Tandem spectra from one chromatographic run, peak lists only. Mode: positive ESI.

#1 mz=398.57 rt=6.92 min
peakList = [(257.37,23),(275.40,22),(285.39,26),(289.43,21),(303.42,43),(317.45,35),(321.45,32),(331.45,32),(335.48,43),(345.48,35),(349.47,40),(363.50,100),(363.54,33),(381.50,26),(381.53,85),(398.58,34),(398.67,21),(398.70,11)]

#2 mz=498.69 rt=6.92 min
peakList = [(385.51,31),(385.55,30),(399.58,30),(403.54,57),(417.57,48),(421.57,28),(431.52,14),(431.56,47),(431.60,37),(435.60,42),(445.59,51),(445.63,61),(449.55,19),(449.59,59),(449.63,35),(463.62,100),(463.66,91),(464.62,37),(464.66,31),(466.66,28),(481.65,62),(481.68,46),(482.65,30),(498.69,31),(498.73,30)]

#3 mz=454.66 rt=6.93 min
peakList = [(341.48,35),(345.48,28),(359.47,31),(359.51,34),(373.53,38),(387.53,35),(391.56,28),(401.56,50),(405.52,30),(405.56,37),(419.55,55),(419.59,100),(420.59,26),(437.58,53),(437.61,89),(454.62,38),(454.66,37),(454.70,20)]

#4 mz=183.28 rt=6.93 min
peakList = [(55.11,5),(67.12,9),(79.13,3),(81.15,8),(91.14,4),(95.18,17),(99.08,4),(105.17,14),(109.17,14),(114.08,7),(123.20,100),(133.20,4),(141.23,4),(142.26,12),(151.23,15),(165.25,5),(183.25,3),(183.28,24)]

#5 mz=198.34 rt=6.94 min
peakList = [(55.11,4),(67.12,5),(69.14,10),(83.17,4),(93.16,3),(109.20,3),(109.21,12),(110.21,12),(116.08,3),(124.20,3),(137.23,4),(138.23,9),(152.29,32),(170.32,6),(173.55,9),(180.32,75),(198.35,100)]

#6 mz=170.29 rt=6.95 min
peakList = [(55.07,13),(55.11,100),(57.13,22),(67.12,21),(69.10,6),(79.13,34),(81.15,16),(83.17,55),(93.16,14),(97.20,58),(100.21,12),(107.19,54),(124.24,34),(125.22,53),(135.21,24),(142.26,25),(153.24,13),(170.29,51)]

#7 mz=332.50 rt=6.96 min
peakList = [(101.16,17),(109.17,20),(111.15,21),(167.27,34),(169.25,53),(191.30,18),(209.32,18),(219.32,16),(237.35,28),(255.38,23),(269.41,16),(297.43,19),(315.46,18),(332.38,6),(332.52,17),(332.55,100),(332.59,24)]

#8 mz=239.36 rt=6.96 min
peakList = [(55.07,33),(85.11,22),(91.14,31),(101.12,33),(107.16,34),(109.17,46),(111.15,77),(121.22,96),(123.20,45),(133.23,38),(137.20,52),(157.26,47),(161.26,35),(175.29,95),(179.28,91),(193.31,100),(203.31,91),(221.34,73),(239.36,52)]

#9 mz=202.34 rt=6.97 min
peakList = [(55.11,33),(67.12,7),(69.10,4),(69.14,4),(79.13,9),(81.15,7),(83.17,24),(93.16,6),(97.20,48),(107.19,32),(124.23,12),(125.22,48),(135.21,19),(142.26,16),(152.26,6),(153.24,17),(170.29,100)]

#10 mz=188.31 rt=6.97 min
peakList = [(55.07,5),(55.11,37),(57.13,8),(67.12,9),(69.10,4),(79.13,15),(81.15,8),(83.17,28),(93.16,7),(97.20,35),(107.19,35),(124.24,15),(125.22,39),(135.21,20),(142.26,19),(152.26,17),(153.24,18),(170.29,100)]

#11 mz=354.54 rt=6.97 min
peakList = [(191.30,26),(215.32,26),(219.32,30),(233.35,34),(247.34,26),(261.37,54),(275.40,39),(279.40,54),(289.39,40),(293.43,66),(303.42,37),(307.42,57),(321.45,95),(321.49,35),(324.47,74),(339.48,100)]

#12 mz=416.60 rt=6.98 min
peakList = [(81.15,7),(111.15,10),(135.18,3),(137.20,19),(155.22,48),(167.24,14),(177.23,3),(195.26,26),(213.29,17),(227.32,19),(245.34,100),(246.35,9),(335.48,7),(363.50,8),(367.50,9),(381.50,8),(381.53,18),(399.56,16),(416.66,9)]

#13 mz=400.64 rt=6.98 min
peakList = [(287.41,7),(301.44,6),(305.40,5),(305.44,6),(319.47,7),(333.46,8),(337.46,7),(337.50,6),(347.49,10),(351.45,7),(351.49,6),(365.48,8),(365.52,17),(383.51,8),(383.55,11),(400.64,100)]

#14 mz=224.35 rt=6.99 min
peakList = [(55.07,19),(69.10,17),(93.16,47),(95.18,39),(105.17,59),(109.17,54),(115.15,31),(118.10,27),(119.20,54),(123.17,45),(123.20,69),(135.18,26),(137.20,96),(137.23,43),(147.23,39),(151.22,65),(161.26,38),(165.22,77),(165.25,100),(179.28,96),(193.24,14),(193.28,95),(207.31,51)]

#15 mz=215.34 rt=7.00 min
peakList = [(79.13,45),(91.14,17),(95.18,16),(99.14,56),(105.17,24),(107.19,22),(109.21,32),(119.20,35),(123.20,21),(133.23,100),(137.23,70),(151.26,93),(165.25,83),(179.28,66),(197.31,15),(215.34,19)]

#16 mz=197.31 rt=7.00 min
peakList = [(55.07,8),(79.13,18),(81.15,16),(85.11,11),(91.14,16),(93.16,18),(95.18,21),(105.17,18),(119.20,22),(121.18,100),(123.20,52),(133.23,32),(137.23,79),(151.26,21),(156.29,13),(165.25,73),(179.28,24),(197.31,12)]

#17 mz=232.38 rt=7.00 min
peakList = [(79.13,20),(99.14,28),(106.07,8),(109.21,20),(119.20,28),(133.23,68),(137.23,40),(146.84,5),(150.10,8),(151.26,66),(165.25,100),(179.28,49),(183.28,28),(190.24,7),(197.31,39),(215.28,17),(215.34,73),(232.29,17),(232.33,22),(232.40,25),(232.44,51)]

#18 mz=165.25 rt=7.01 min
peakList = [(55.07,16),(67.12,10),(79.13,16),(81.11,8),(81.15,9),(85.11,6),(91.14,22),(93.16,22),(95.14,21),(95.18,10),(105.17,8),(119.20,18),(121.18,100),(123.20,39),(137.23,36),(147.23,9),(165.25,44),(165.27,8),(165.29,4)]

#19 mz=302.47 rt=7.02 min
peakList = [(74.13,13),(107.16,8),(135.21,100),(184.35,6),(185.36,13),(200.31,7),(225.34,6),(235.33,6),(247.34,6),(253.36,8),(267.39,7),(267.40,9),(285.42,6),(302.47,68),(302.51,83),(302.55,9)]

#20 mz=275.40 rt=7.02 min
peakList = [(93.16,9),(109.17,9),(115.15,9),(121.18,18),(127.20,45),(135.18,3),(137.20,12),(149.21,15),(155.22,9),(167.24,13),(173.25,8),(177.23,24),(181.27,24),(195.26,37),(209.29,100),(227.32,13),(241.35,17),(241.38,8),(259.37,11)]

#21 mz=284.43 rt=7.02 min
peakList = [(150.24,25),(161.26,28),(178.26,47),(180.28,42),(189.28,24),(193.28,23),(207.31,30),(210.32,83),(224.35,22),(235.33,27),(249.36,25),(252.37,100),(267.39,36),(284.43,39),(284.45,32),(284.58,42)]

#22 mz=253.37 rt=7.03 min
peakList = [(105.17,2),(133.21,7),(134.22,4),(145.22,2),(147.20,5),(151.22,2),(161.23,45),(189.25,7),(189.31,3),(193.28,3),(193.29,16),(194.30,17),(221.31,22),(235.37,2),(253.37,100),(253.39,2)]

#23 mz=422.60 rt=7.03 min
peakList = [(180.28,28),(215.35,42),(299.42,35),(327.45,47),(341.48,29),(345.48,45),(359.51,46),(373.50,41),(387.53,71),(387.56,45),(391.53,29),(404.57,42),(405.56,100),(405.59,41),(422.60,75),(422.63,53),(422.67,80),(422.71,30)]

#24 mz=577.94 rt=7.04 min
peakList = [(73.10,20),(77.97,5),(87.13,21),(89.15,100),(90.15,7),(95.14,7),(102.17,9),(117.17,27),(130.22,6),(133.22,83),(134.22,6),(153.07,4),(161.24,5),(167.04,4),(173.54,15),(173.55,21),(177.29,42),(178.78,5),(199.32,9),(206.17,4),(221.36,23),(251.91,6),(301.37,4),(479.64,6),(511.69,5),(525.73,5),(529.69,4),(542.78,4),(543.72,8),(545.72,7),(546.75,5),(560.73,5),(569.42,7),(577.80,13),(577.85,9),(577.90,12)]

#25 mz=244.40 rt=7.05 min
peakList = [(99.14,6),(107.16,10),(109.17,5),(115.15,5),(121.22,7),(131.22,7),(145.24,12),(155.24,17),(163.27,11),(173.27,36),(181.30,7),(191.30,100),(209.32,36),(227.35,72),(244.34,9),(244.41,6),(244.45,24)]

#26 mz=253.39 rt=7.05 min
peakList = [(133.20,3),(133.21,8),(134.22,3),(147.20,5),(161.22,6),(161.23,42),(189.24,2),(189.25,7),(189.31,4),(193.28,7),(193.29,19),(194.30,15),(221.30,3),(221.31,22),(235.37,3),(253.37,100),(253.39,3)]

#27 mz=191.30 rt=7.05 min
peakList = [(52.00,3),(55.07,7),(67.12,16),(79.13,11),(91.14,23),(105.17,11),(106.07,14),(117.19,17),(129.20,17),(131.22,31),(135.21,12),(145.21,10),(145.24,31),(146.84,3),(146.85,3),(146.86,3),(149.24,12),(150.10,5),(154.20,3),(155.24,53),(163.27,11),(170.13,3),(173.27,67),(191.26,17),(191.30,100)]

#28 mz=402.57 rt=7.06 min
peakList = [(247.34,24),(261.37,25),(289.39,33),(293.39,21),(307.42,51),(321.45,26),(325.45,31),(335.44,41),(339.48,39),(349.47,26),(349.51,20),(353.47,46),(367.50,71),(367.54,30),(385.53,37),(402.63,20),(402.66,100)]

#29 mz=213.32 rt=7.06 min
peakList = [(55.07,29),(55.11,8),(67.12,5),(79.13,17),(81.15,8),(85.11,4),(91.14,7),(93.16,17),(107.19,43),(111.15,6),(117.19,7),(121.22,8),(125.22,72),(135.21,20),(153.24,100),(163.24,10),(181.27,19),(199.29,12)]

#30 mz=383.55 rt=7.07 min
peakList = [(203.31,33),(227.33,33),(245.36,42),(261.37,36),(289.39,46),(289.43,33),(303.42,38),(303.46,32),(307.42,33),(321.45,55),(335.44,49),(349.47,88),(349.51,67),(366.52,46),(367.50,100),(367.54,72)]

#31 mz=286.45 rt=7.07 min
peakList = [(69.10,7),(95.18,9),(104.17,97),(109.21,14),(137.23,57),(139.21,17),(155.26,7),(165.25,100),(226.37,8),(240.40,12),(251.38,9),(254.39,19),(256.21,10),(268.42,17),(269.41,10),(286.45,34),(286.46,10),(286.50,14)]

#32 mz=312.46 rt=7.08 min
peakList = [(78.09,4),(164.21,40),(175.25,11),(184.32,25),(193.28,11),(220.33,63),(221.30,12),(235.33,15),(240.43,12),(249.36,10),(276.45,64),(277.38,13),(277.42,21),(295.41,16),(295.45,22),(312.46,100),(312.51,40),(312.54,10)]

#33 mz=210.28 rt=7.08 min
peakList = [(106.17,6),(154.20,100),(196.25,24),(210.28,30)]

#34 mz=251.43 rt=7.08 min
peakList = [(55.11,18),(57.13,25),(59.11,41),(89.15,100),(111.15,17),(133.22,24),(145.24,13),(149.24,11),(173.27,11),(177.23,5),(191.26,12),(191.30,25),(205.33,13),(219.30,11),(219.32,27),(233.35,19),(251.38,26)]

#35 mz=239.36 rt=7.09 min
peakList = [(55.07,7),(85.11,40),(105.17,23),(109.17,70),(109.21,29),(113.17,28),(119.20,29),(123.20,25),(133.23,29),(135.18,22),(137.23,24),(161.26,41),(175.29,32),(179.25,30),(179.28,47),(193.31,100),(203.31,21),(221.34,31),(239.36,40)]

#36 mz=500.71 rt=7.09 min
peakList = [(373.50,30),(387.53,45),(391.53,28),(405.56,34),(419.59,39),(433.54,28),(433.58,50),(437.61,33),(447.61,52),(447.64,37),(451.57,36),(451.61,48),(465.60,38),(465.64,100),(465.67,45),(466.64,47),(483.63,33),(483.67,47),(484.67,22),(500.80,15)]

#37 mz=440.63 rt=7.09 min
peakList = [(299.42,29),(327.45,32),(345.48,40),(359.50,46),(363.50,33),(373.50,39),(377.53,47),(387.53,49),(387.56,31),(391.53,49),(405.56,100),(405.59,36),(423.55,24),(423.58,93),(423.62,26),(440.63,57),(440.66,13),(440.71,25)]

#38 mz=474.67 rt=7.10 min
peakList = [(347.46,41),(361.49,43),(365.49,36),(379.51,65),(389.51,41),(393.54,47),(407.54,84),(407.57,33),(411.57,41),(421.57,47),(421.60,40),(425.57,65),(439.60,100),(439.63,57),(440.60,32),(457.62,36),(457.66,20),(474.72,37),(474.76,45)]

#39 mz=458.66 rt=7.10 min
peakList = [(331.45,22),(345.48,36),(349.47,21),(363.50,40),(373.50,27),(377.53,35),(391.53,52),(395.53,20),(395.56,25),(405.56,46),(409.55,51),(423.55,33),(423.58,100),(423.62,32),(424.59,26),(441.61,42),(458.65,16),(458.71,12),(458.74,16)]

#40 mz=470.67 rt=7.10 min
peakList = [(329.46,24),(357.49,31),(375.52,43),(385.51,22),(389.54,34),(393.54,29),(403.54,40),(407.57,28),(417.57,52),(417.60,36),(421.57,48),(435.56,30),(435.60,100),(435.63,39),(436.60,26),(453.62,61),(453.66,20),(470.67,29),(470.70,12),(470.72,12)]

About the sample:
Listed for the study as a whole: Synechococcus, environmental samples
Acquired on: Orbitrap ID-X
Extract: PPL solid-phase extraction
Method: Orbitrap ID-X, positive mode, MS2
Project: DOM Interlab-LCMS 2021 - lab13
